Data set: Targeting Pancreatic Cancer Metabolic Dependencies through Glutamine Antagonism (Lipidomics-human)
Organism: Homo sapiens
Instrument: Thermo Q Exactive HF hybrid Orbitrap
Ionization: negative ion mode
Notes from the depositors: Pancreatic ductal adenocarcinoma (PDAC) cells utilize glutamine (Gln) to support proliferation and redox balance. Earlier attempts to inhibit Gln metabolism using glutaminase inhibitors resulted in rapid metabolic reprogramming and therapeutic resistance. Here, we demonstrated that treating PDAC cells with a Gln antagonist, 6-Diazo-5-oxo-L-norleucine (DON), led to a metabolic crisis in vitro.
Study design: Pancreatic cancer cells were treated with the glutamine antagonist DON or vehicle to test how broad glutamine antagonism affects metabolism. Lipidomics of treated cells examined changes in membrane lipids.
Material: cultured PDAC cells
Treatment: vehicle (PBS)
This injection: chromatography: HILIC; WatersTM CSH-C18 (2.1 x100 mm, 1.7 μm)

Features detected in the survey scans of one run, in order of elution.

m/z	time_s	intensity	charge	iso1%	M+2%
122.035	46	1.5e5	-	-	-
123.055	46	1.2e5	-	-	-
90.009	47	2.1e5	-	-	-
134.035	47	1.2e5	-	-	-
130.040	49	3.5e5	-	-	-
172.957	50	1.5e5	-	-	-
106.020	51	1.7e5	-	-	-
107.035	54	3.7e6	1	2	-
186.078	54	2.0e5	-	-	-
157.122	58	1.3e5	-	-	-
172.957	68	1.6e5	-	-	-
105.935	68	1.4e5	-	-	-
106.020	78	1.2e5	-	-	-
145.051	89	5.3e5	1	3	-
131.035	89	4.8e5	-	-	-
133.051	89	2.7e5	-	-	-
163.061	89	2.6e5	-	-	-
120.055	89	2.3e5	-	-	-
171.067	89	2.2e5	-	-	-
118.040	89	1.9e5	-	-	-
157.051	89	1.9e5	-	-	-
105.045	89	1.8e5	-	-	-
130.040	89	1.8e5	1	4	-
106.020	89	1.3e5	-	-	-
82.040	98	3.1e5	-	-	-
148.050	98	1.4e5	-	-	-
163.061	107	2.7e5	-	-	-
130.040	118	1.5e5	-	-	-
106.020	130	1.4e5	-	-	-
106.059	135	1.2e5	-	-	-
123.901	139	1.6e5	-	-	-
773.530	141	2.3e5	1	42	23
863.561	141	1.3e5	1	59	17
747.515	142	1.7e5	-	-	-
745.499	142	1.2e5	-	-	-
885.546	144	1.3e5	1	52	-
861.546	145	2.2e5	1	67	-
760.510	145	1.4e5	1	52	-
485.280	145	1.2e5	1	42	-
353.212	147	1.9e5	1	17	-
339.088	147	1.9e5	1	19	-
311.268	149	4.6e5	1	19	-
325.290	149	4.4e5	-	-	-
325.079	149	4.3e5	-	-	-
121.460	149	2.2e5	-	-	-
339.313	149	2.1e5	1	16	-
778.557	149	2.1e5	1	45	-
821.571	149	1.8e5	1	41	-
121.503	149	1.6e5	-	-	-
536.502	149	1.6e5	1	42	-
835.530	149	1.6e5	1	56	-
77.737	149	1.5e5	-	-	-
283.351	149	1.4e5	-	-	-
806.587	149	1.3e5	-	-	-
106.060	149	1.2e5	-	-	-
325.184	151	3.7e7	1	19	3
339.199	151	1.7e7	1	19	3
183.010	151	6.5e5	1	6	6
311.070	151	4.7e5	1	19	-
255.160	151	2.4e5	-	-	-
714.505	151	2.0e5	1	53	-
297.061	151	1.9e5	-	-	-
297.247	151	1.6e5	-	-	-
353.213	151	1.6e5	1	21	-
121.483	151	1.5e5	-	-	-
77.762	151	1.2e5	-	-	-
311.168	153	4.1e7	1	19	3
297.152	153	1.6e7	1	13	2
283.264	153	1.2e7	1	16	1
106.040	153	1.2e7	-	-	-
109.039	153	8.5e5	-	-	-
145.050	153	8.1e5	-	-	-
83.024	153	7.8e5	-	-	-
792.536	153	6.2e5	1	40	17
91.029	153	5.8e5	-	-	-
121.050	153	5.7e5	-	-	-
92.024	153	4.9e5	-	-	-
82.040	153	4.6e5	-	-	-
163.061	153	3.6e5	-	-	-
323.168	153	3.3e5	1	18	-
265.147	153	3.0e5	1	12	-
148.050	153	2.9e5	-	-	-
846.582	153	2.9e5	1	57	14
171.066	153	2.7e5	-	-	-
90.008	153	2.6e5	-	-	-
121.507	153	2.3e5	-	-	-
118.040	153	2.3e5	-	-	-
121.462	153	2.2e5	-	-	-
186.078	153	2.2e5	-	-	-
122.034	153	2.2e5	-	-	-
81.044	153	2.2e5	-	-	-
159.066	153	2.1e5	-	-	-
105.044	153	1.7e5	-	-	-
77.739	153	1.7e5	-	-	-
339.309	153	1.7e5	1	20	-
337.183	153	1.7e5	1	31	-
833.515	153	1.6e5	1	63	-
134.034	153	1.6e5	-	-	-
175.061	153	1.5e5	-	-	-
336.326	153	1.5e5	-	-	-
189.077	153	1.5e5	-	-	-
790.520	153	1.5e5	1	43	-
77.762	153	1.4e5	-	-	-
485.933	153	1.3e5	-	-	-
172.062	153	1.3e5	-	-	-
77.728	153	1.2e5	-	-	-
144.055	153	1.2e5	-	-	-
281.248	154	5.5e6	1	12	-
311.265	154	4.9e5	1	18	-
325.287	154	4.1e5	1	19	-
818.551	154	3.9e5	1	49	-
820.567	154	3.8e5	-	-	-
277.216	154	3.1e5	1	20	-
309.152	154	2.9e5	1	21	-
297.059	154	2.0e5	-	-	-
121.461	154	1.8e5	-	-	-
766.519	154	1.8e5	1	46	-
742.536	154	1.6e5	1	67	30
764.504	154	1.6e5	1	53	-
283.348	154	1.6e5	-	-	-
121.484	154	1.6e5	-	-	-
716.521	154	1.5e5	-	-	-
301.253	154	1.2e5	1	24	-
255.232	156	2.7e7	1	16	1
279.232	156	3.5e6	1	12	-
311.067	156	4.2e5	1	21	-
305.175	156	3.9e5	1	20	-
325.076	156	3.5e5	1	24	-
297.243	156	3.1e5	1	14	-
248.079	156	3.1e5	2	30	-
295.136	156	2.8e5	1	20	-
269.248	156	2.2e5	1	11	-
77.738	156	1.9e5	-	-	-
77.761	156	1.7e5	-	-	-
283.177	156	1.6e5	1	14	-
241.216	156	1.5e5	-	-	-
339.084	156	1.4e5	-	-	-
253.217	158	1.8e6	1	12	-
326.305	158	1.3e6	1	20	-
374.243	158	5.6e5	1	27	-
121.506	158	2.3e5	-	-	-
277.143	158	2.0e5	1	13	23
255.308	158	1.9e5	1	30	-
106.020	158	1.8e5	-	-	-
293.211	158	1.6e5	-	-	-
315.290	158	1.5e5	-	-	-
227.201	160	1.9e6	1	10	-
257.175	160	1.5e6	1	10	-
295.227	160	6.2e5	1	20	-
255.305	160	3.4e5	1	16	-
121.505	160	2.1e5	-	-	-
77.760	160	1.7e5	-	-	-
249.152	160	1.5e5	-	-	-
281.121	160	1.2e5	-	-	-
293.175	161	4.2e6	1	13	1
299.201	161	4.2e6	1	14	1
298.274	161	2.4e6	1	11	2
236.105	161	4.3e5	1	12	-
133.050	161	2.3e5	-	-	-
136.050	161	1.9e5	-	-	-
130.040	161	1.7e5	-	-	-
199.169	163	7.2e5	1	9	-
221.154	163	3.1e5	1	14	-
171.066	163	2.3e5	-	-	-
120.055	163	2.0e5	-	-	-
157.051	163	1.5e5	-	-	-
265.107	163	1.3e5	-	-	-
303.232	165	1.3e6	1	12	2
219.174	165	6.5e5	-	-	-
171.138	169	5.8e5	-	-	-
298.144	169	2.0e5	-	-	-
157.122	171	1.0e6	1	3	-
227.070	171	3.8e5	-	-	-
149.096	173	2.1e6	1	5	-
478.292	173	2.3e5	1	25	-
223.181	173	1.6e5	1	8	-
436.282	173	1.3e5	1	24	-
148.052	174	1.9e6	1	3	-
132.055	174	6.5e5	-	-	-
165.040	174	1.4e5	-	-	-
163.075	176	3.1e6	1	0	-
164.079	177	1.8e5	-	-	-
305.118	179	8.8e5	1	12	-
143.106	179	2.5e5	-	-	-
167.107	180	1.8e5	1	6	-
182.009	180	1.3e5	-	-	-
133.065	181	5.8e5	1	3	-
165.091	183	2.3e5	1	6	-
242.175	185	2.0e5	1	12	-
109.039	188	7.4e5	-	-	-
145.051	188	5.5e5	-	-	-
131.035	188	3.9e5	-	-	-
82.040	188	3.1e5	-	-	-
107.043	188	2.6e5	-	-	-
106.059	188	1.6e5	-	-	-
199.126	189	2.2e5	1	14	-
199.024	189	1.9e5	1	13	-
164.977	190	3.2e6	1	1	1
93.033	190	2.5e6	1	0	-
194.988	190	6.5e5	1	3	2
132.055	190	5.2e5	-	-	-
78.958	190	1.2e5	-	-	-
199.075	191	1.5e7	1	14	-
227.070	193	7.0e5	1	10	-
207.011	194	3.2e5	1	7	-
237.123	195	3.5e5	1	10	-
129.054	197	3.1e6	1	2	-
112.962	197	1.2e6	-	-	-
236.092	197	1.0e6	1	7	-
69.004	197	1.6e5	-	-	-
113.006	198	1.4e6	1	2	-
202.107	198	8.9e5	-	-	-
121.462	198	1.2e5	-	-	-
112.984	200	6.5e7	1	2	-
68.994	201	1.7e7	1	1	-
213.963	203	1.1e6	1	4	4
112.962	204	1.4e6	1	2	-
146.023	204	6.7e5	-	-	-
68.984	204	4.8e5	-	-	-
69.005	204	4.2e5	-	-	-
151.039	207	1.3e5	1	7	-
112.963	208	7.5e5	-	-	-
202.028	208	2.6e5	-	-	-
69.005	208	2.1e5	-	-	-
132.055	211	2.2e5	-	-	-
121.028	213	2.6e6	1	5	-
134.006	213	1.3e5	-	-	-
150.001	214	6.3e6	1	5	2
105.934	214	1.2e5	-	-	-
149.000	217	3.2e5	-	-	-
165.978	224	9.3e6	1	7	9
74.990	225	2.1e5	-	-	-
105.935	225	1.3e5	-	-	-
166.017	226	1.4e5	1	6	7
116.927	227	1.2e5	-	-	-
165.940	227	1.2e5	-	-	-
172.990	229	2.0e5	1	4	-
121.051	234	2.9e5	-	-	-
133.051	234	1.8e5	-	-	-
163.061	234	1.5e5	-	-	-
130.040	234	1.3e5	-	-	-
118.040	234	1.2e5	-	-	-
83.024	239	3.0e5	-	-	-
82.040	241	1.6e5	-	-	-
353.048	244	2.4e5	1	14	2
132.055	248	4.2e5	-	-	-
145.051	248	3.1e5	1	2	-
106.040	249	4.1e6	-	-	-
107.035	249	1.9e6	1	2	-
131.035	249	2.1e5	-	-	-
92.024	249	1.7e5	-	-	-
190.053	252	1.3e5	1	9	3
116.927	263	1.8e5	-	-	-
109.039	268	4.0e5	-	-	-
91.029	268	2.0e5	-	-	-
107.043	268	1.6e5	1	2	-
163.062	268	1.2e5	-	-	-
80.964	308	1.4e5	-	-	-
133.991	310	8.5e5	1	1	1
168.066	312	4.5e5	1	2	-
166.055	325	2.2e5	1	8	-
166.017	329	1.3e7	1	4	4
192.033	345	1.9e5	-	-	-
134.074	345	1.2e5	-	-	-
134.073	349	1.4e5	1	5	-
288.071	350	1.6e5	1	5	-
134.046	352	7.7e6	1	5	-
134.018	355	1.6e5	-	-	-
134.074	355	1.5e5	1	5	-
134.074	357	1.5e5	-	-	-
132.011	358	2.0e5	-	-	-
132.055	364	2.3e5	-	-	-
110.974	364	2.2e5	-	-	-
145.051	364	1.3e5	1	5	-
218.103	366	2.3e6	1	7	-
124.006	368	1.6e6	1	1	2
166.053	382	8.5e5	-	-	-
130.050	382	3.6e5	1	2	-
88.039	382	1.4e5	-	-	-
181.050	386	4.2e6	1	9	-
82.953	386	1.7e5	-	-	-
190.071	388	1.1e6	1	3	-
146.045	388	2.6e5	-	-	-
156.942	388	1.4e5	-	-	-
132.055	389	1.4e5	-	-	-
135.044	389	1.2e5	-	-	-
154.946	396	3.3e5	-	-	-
116.927	399	1.3e5	-	-	-
105.935	401	1.7e5	-	-	-
279.038	402	1.5e5	1	6	-
111.019	404	2.3e6	1	2	-
243.062	406	9.5e5	1	5	1
306.057	406	7.5e5	-	-	-
164.035	408	3.1e5	1	5	-
408.140	408	2.8e5	1	13	-
164.108	409	1.9e5	1	10	-
160.060	412	1.1e6	1	2	-
123.901	412	1.7e5	-	-	-
338.035	412	1.4e5	1	7	6
164.071	413	1.1e7	1	10	-
174.098	413	3.0e6	-	-	-
147.044	413	4.0e5	1	6	-
89.038	413	2.0e5	-	-	-
106.040	416	1.5e6	-	-	-
107.035	416	6.0e5	-	-	-
132.055	416	1.3e5	-	-	-
89.038	417	4.5e5	1	5	-
270.974	420	2.0e5	-	-	-
89.023	422	2.7e7	1	4	1
187.041	422	7.1e5	1	4	-
89.038	425	5.5e5	1	4	4
146.045	425	5.1e5	1	1	-
172.957	427	1.2e6	-	-	-
106.040	428	9.4e5	1	2	1
107.035	428	3.5e5	1	2	11
154.946	430	4.8e5	-	-	-
89.008	430	2.6e5	1	4	-
116.927	431	1.7e5	-	-	-
156.942	434	1.3e5	-	-	-
130.112	442	1.3e5	-	-	-
130.059	443	1.4e5	1	8	-
128.007	443	1.2e5	-	-	-
131.089	445	4.8e5	1	4	-
249.892	445	2.6e5	-	-	-
222.873	445	2.1e5	-	-	-
224.870	445	2.0e5	1	7	33
209.948	446	3.3e6	1	9	12
225.926	446	3.5e5	-	-	-
146.965	447	3.3e6	-	-	-
137.103	447	2.1e6	-	-	-
320.084	447	8.1e5	1	6	1
257.088	447	3.9e5	-	-	-
251.889	447	1.3e5	1	11	57
125.045	447	1.3e5	-	-	-
130.113	449	1.6e5	-	-	-
128.008	450	3.6e5	1	6	-
128.061	450	3.2e5	1	7	50
106.040	451	1.1e6	1	2	-
107.035	451	4.4e5	-	-	-
128.034	454	2.1e7	1	5	-
134.048	455	3.8e5	-	-	-
213.012	455	3.7e5	1	4	-
150.016	455	3.0e5	1	3	-
128.009	457	2.2e5	-	-	-
267.073	460	1.2e6	1	6	-
135.030	461	2.2e5	-	-	-
123.901	469	1.7e5	-	-	-
130.086	470	9.4e6	1	7	-
107.035	472	4.9e5	-	-	-
137.103	473	2.1e6	-	-	-
130.113	473	1.9e5	1	6	-
192.033	474	3.9e5	1	4	3
146.076	477	1.2e5	-	-	-
126.904	478	4.8e5	-	-	-
146.045	479	7.2e6	1	5	-
116.034	479	5.4e5	1	2	-
74.023	479	3.2e5	-	-	-
98.023	479	2.1e5	-	-	-
118.917	479	1.2e5	-	-	-
146.013	482	1.3e5	1	4	-
107.035	485	3.9e5	-	-	-
148.043	487	1.4e6	1	2	1
154.056	488	1.2e6	-	-	-
203.082	492	1.9e6	1	7	-
155.045	500	1.4e5	1	4	-
105.935	501	1.7e5	-	-	-
118.917	508	2.2e5	-	-	-
151.025	510	6.7e5	1	2	-
107.035	515	1.4e5	-	-	-
74.993	519	2.2e5	1	8	-
156.942	522	2.9e5	-	-	-
95.979	533	1.7e5	-	-	-
116.070	539	6.1e6	1	5	-
122.084	540	1.2e6	-	-	-
107.035	540	2.0e5	-	-	-
106.040	541	5.3e5	1	2	-
282.084	546	5.2e5	1	6	-
105.018	547	1.4e6	1	1	-
149.044	547	6.4e5	1	2	-
118.917	552	2.7e5	-	-	-
114.077	552	1.5e5	1	5	-
114.032	552	1.3e5	1	3	-
114.055	555	7.2e6	1	5	-
76.969	555	1.0e6	-	-	-
120.068	555	7.3e5	-	-	-
114.033	559	1.5e5	-	-	-
172.957	564	1.4e6	-	-	-
154.946	564	6.5e5	-	-	-
116.927	567	1.7e6	-	-	-
194.905	567	1.3e6	-	-	-
287.051	567	5.1e5	1	6	1
180.109	567	1.8e5	1	8	-
180.066	569	1.2e7	1	10	-
202.048	569	5.0e5	1	5	-
111.019	569	3.7e5	1	2	-
354.030	569	2.4e5	1	9	6
383.121	569	2.1e5	1	22	-
190.093	570	2.8e6	-	-	-
236.023	570	1.8e5	1	7	-
232.924	570	1.5e5	-	-	-
